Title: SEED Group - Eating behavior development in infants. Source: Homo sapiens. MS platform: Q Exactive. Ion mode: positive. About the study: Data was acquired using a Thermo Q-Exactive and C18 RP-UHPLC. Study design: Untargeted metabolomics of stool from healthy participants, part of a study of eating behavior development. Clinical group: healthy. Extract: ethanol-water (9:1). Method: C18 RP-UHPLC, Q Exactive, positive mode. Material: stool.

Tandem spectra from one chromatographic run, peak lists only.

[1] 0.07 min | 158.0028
125.0024, 100 | 106.9918, 49 | 97.0075, 42 | 128.9505, 11 | 78.9971, 10 |
55.9348, 9 | 146.9612, 6 | 135.9452, 6

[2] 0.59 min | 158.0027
125.0024, 100 | 97.0075, 44 | 106.9919, 43 | 112.0756, 9 | 78.9971, 8 |
128.9506, 8 | 55.9348, 8 | 146.9612, 6 | 135.9452, 4

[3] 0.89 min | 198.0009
174.9849, 100 | 198.0009, 31 | 84.9597, 21 | 156.9743, 8 | 188.0594, 7 |
102.9702, 4

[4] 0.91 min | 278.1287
259.1150, 100 | 260.1183, 25 | 278.1295, 16 | 236.9490, 10 | 213.9229, 9 |
223.1442, 7 | 208.9896, 6

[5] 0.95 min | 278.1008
259.1149, 100 | 260.1182, 27 | 236.9491, 13 | 103.0390, 12 | 213.9227, 10 |
223.1440, 8 | 269.0964, 5 | 278.1006, 5 | 84.9599, 5

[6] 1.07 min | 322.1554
303.1409, 100 | 304.1443, 31 | 322.1555, 19

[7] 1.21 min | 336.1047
233.0697, 100 | 251.0802, 55 | 336.1081, 55 | 207.0542, 41 | 177.0433, 35 |
290.8959, 32 | 163.0278, 32 | 294.9178, 30 | 308.9076, 30 | 317.1204, 29 |
277.0947, 24 | 221.0695, 22 | 234.0729, 20 | 189.0430, 18

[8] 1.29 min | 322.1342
303.1405, 100 | 304.1440, 27 | 322.1358, 9

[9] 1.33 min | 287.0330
282.0279, 100 | 264.0175, 91 | 238.0385, 33 | 256.0489, 16 | 263.9046, 12 |
220.0281, 10 | 210.0435, 8 | 283.0305, 6 | 236.0228, 6 | 81.0700, 6 |
265.0215, 5 | 246.0062, 5

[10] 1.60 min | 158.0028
125.0024, 100 | 97.0075, 44 | 106.9918, 43 | 128.9506, 19 | 55.9348, 18 |
84.9597, 15 | 146.9612, 13 | 135.9453, 10 | 56.9652, 8 | 78.9971, 8 |
153.9558, 7 | 112.1119, 5 | 125.9609, 5 | 112.0756, 5

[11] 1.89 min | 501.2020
501.2008, 100 | 349.1830, 62 | 393.2104, 45 | 483.1878, 10 | 331.1728, 9 |
287.1447, 7 | 243.1194, 6 | 439.1703, 6 | 87.0443, 6 | 323.0844, 5 |
395.1420, 5 | 161.1492, 5

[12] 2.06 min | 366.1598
366.1599, 100 | 347.1675, 49 | 348.1716, 15 | 233.0696, 12 | 307.1619, 10 |
207.0542, 9 | 277.0954, 9 | 321.1198, 7 | 251.0798, 6 | 163.0278, 6 |
189.0438, 5 | 90.9767, 5 | 308.1626, 3 | 234.0710, 2

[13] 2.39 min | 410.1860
410.1863, 100 | 233.0694, 14 | 207.0543, 8 | 277.0950, 7 | 251.0801, 7 |
163.0278, 5 | 189.0430, 4 | 365.1465, 4 | 351.1893, 4 | 321.1208, 3 |
259.0849, 3 | 234.0730, 2 | 391.1955, 2 | 205.0911, 2

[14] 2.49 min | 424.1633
391.1937, 100 | 392.1969, 36 | 424.1627, 30 | 233.0699, 10 | 321.1212, 8 |
207.0535, 6 | 365.1652, 4 | 163.0274, 4 | 251.0795, 4 | 349.1820, 4

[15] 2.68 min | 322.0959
299.0794, 100 | 239.0589, 73 | 281.0690, 21 | 257.0692, 20 | 221.0479, 8 |
300.0827, 7 | 237.0795, 6 | 240.0627, 5 | 317.0896, 4 | 255.0902, 4

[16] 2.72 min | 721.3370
249.1168, 100 | 256.1071, 12 | 268.0901, 8 | 233.0708, 7 | 481.2566, 5 |
263.0956, 5 | 497.2261, 4 | 81.0336, 4 | 277.0972, 4 | 230.9379, 4

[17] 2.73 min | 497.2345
497.2358, 100 | 233.0695, 3 | 277.0948, 2 | 207.0538, 2 | 251.0801, 2 |
163.0281, 1 | 189.0434, 1 | 485.3023, 1 | 249.1174, 1 | 453.1991, 1 |
438.2386, 1 | 321.1223, 1

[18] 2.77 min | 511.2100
511.2088, 100 | 233.0693, 14 | 207.0538, 11 | 163.0275, 8 | 277.0950, 7 |
189.0432, 6 | 251.0796, 6 | 409.1748, 5 | 452.2187, 4 | 479.2458, 3 |
453.2077, 3 | 177.0434, 3 | 259.0847, 2 | 221.0693, 2

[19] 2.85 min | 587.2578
541.2529, 100 | 233.0696, 56 | 277.0954, 46 | 207.0539, 34 | 251.0799, 27 |
163.0278, 18 | 189.0434, 17 | 321.1220, 14 | 542.2564, 12 | 303.1109, 9 |
497.2272, 8 | 347.1372, 7 | 259.0855, 6 | 365.1484, 6

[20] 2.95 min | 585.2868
585.2891, 100 | 485.3047, 2 | 233.0691, 2 | 277.0951, 1 | 526.2933, 1 |
207.0539, 1 | 189.0429, 1 | 251.0802, 1

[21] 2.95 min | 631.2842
585.2794, 100 | 233.0695, 78 | 277.0953, 60 | 207.0539, 50 | 251.0799, 41 |
163.0278, 29 | 189.0433, 25 | 321.1217, 22 | 586.2830, 12 | 365.1482, 11 |
303.1108, 10 | 347.1373, 9 | 259.0847, 7 | 541.2534, 7

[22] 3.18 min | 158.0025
125.0025, 100 | 97.0076, 42 | 106.9919, 41 | 78.9971, 7

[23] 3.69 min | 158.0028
125.0025, 100 | 97.0076, 44 | 106.9919, 43 | 78.9972, 8

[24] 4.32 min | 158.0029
125.0025, 100 | 97.0076, 43 | 106.9919, 42 | 78.9971, 8

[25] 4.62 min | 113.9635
71.0293, 100 | 80.0345, 19 | 72.9373, 16 | 90.9477, 7 | 70.0290, 7 |
100.0242, 5 | 96.0080, 4

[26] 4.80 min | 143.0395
79.0180, 100 | 120.0236, 40 | 88.0232, 39 | 84.9598, 35 | 70.0128, 17 |
97.0076, 9 | 56.9652, 9 | 102.9702, 8

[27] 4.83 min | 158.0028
125.0025, 100 | 106.9919, 47 | 97.0076, 42 | 78.9972, 10

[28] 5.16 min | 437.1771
391.1461, 100 | 373.1353, 20 | 414.1625, 15 | 409.1571, 12 | 392.1490, 9 |
432.1750, 6 | 396.1516, 4

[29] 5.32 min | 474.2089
405.1614, 100 | 387.1508, 34 | 428.1771, 14 | 423.1717, 8 | 406.1646, 8 |
410.1663, 5 | 351.1273, 5 | 369.1394, 4

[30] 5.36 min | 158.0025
125.0024, 100 | 97.0075, 44 | 106.9918, 42 | 78.9971, 8

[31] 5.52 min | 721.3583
387.1511, 100 | 405.1617, 49 | 369.1399, 12 | 89.0597, 8 | 388.1541, 8 |
583.3482, 7 | 681.3174, 6 | 351.1273, 5 | 250.9893, 4 | 133.0860, 4

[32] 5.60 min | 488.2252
419.1772, 100 | 401.1667, 59 | 442.1929, 11 | 420.1803, 9 | 383.1554, 9 |
437.1874, 8 | 365.1429, 6 | 424.1824, 6 | 402.1699, 5

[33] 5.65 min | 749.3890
419.1773, 100 | 401.1666, 34 | 629.3901, 13 | 437.1877, 11 | 250.9895, 9 |
420.1803, 9 | 611.3812, 9 | 89.0596, 6 | 232.9788, 6 | 365.1427, 4 |
383.1560, 4

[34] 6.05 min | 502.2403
415.1823, 100 | 433.1928, 70 | 397.1713, 13 | 416.1855, 9 | 379.1588, 7 |
434.1959, 6 | 438.1977, 5 | 456.2085, 5 | 451.2031, 5

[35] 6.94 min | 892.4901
335.2729, 100 | 95.0855, 87 | 81.0700, 83 | 227.2004, 81 | 93.0698, 80 |
119.0855, 79 | 131.0855, 72 | 145.1011, 68 | 105.0698, 67 | 133.1010, 65 |
395.2943, 64 | 67.0545, 63 | 91.0542, 61 | 89.0597, 60

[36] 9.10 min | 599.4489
599.4488, 100 | 287.1454, 2

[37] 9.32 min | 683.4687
457.2768, 100 | 683.4687, 70 | 275.1100, 30 | 458.2810, 8 | 227.2015, 7 |
317.2610, 6 | 297.3452, 5 | 653.4374, 5

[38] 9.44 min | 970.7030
227.2006, 100 | 255.2317, 37 | 199.1328, 20 | 215.1280, 11 | 199.1690, 9 |
283.2625, 6 | 87.0441, 6 | 228.2040, 5

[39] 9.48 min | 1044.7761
227.2007, 100 | 255.2317, 98 | 199.1692, 48 | 283.2627, 37 | 256.2353, 6 |
228.2043, 6 | 57.0703, 5 | 89.0597, 5 | 95.0855, 4

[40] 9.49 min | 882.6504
227.2008, 100 | 255.2318, 53 | 199.1328, 13 | 199.1693, 10 | 87.0441, 9 |
283.2626, 8 | 215.1284, 7 | 228.2042, 6
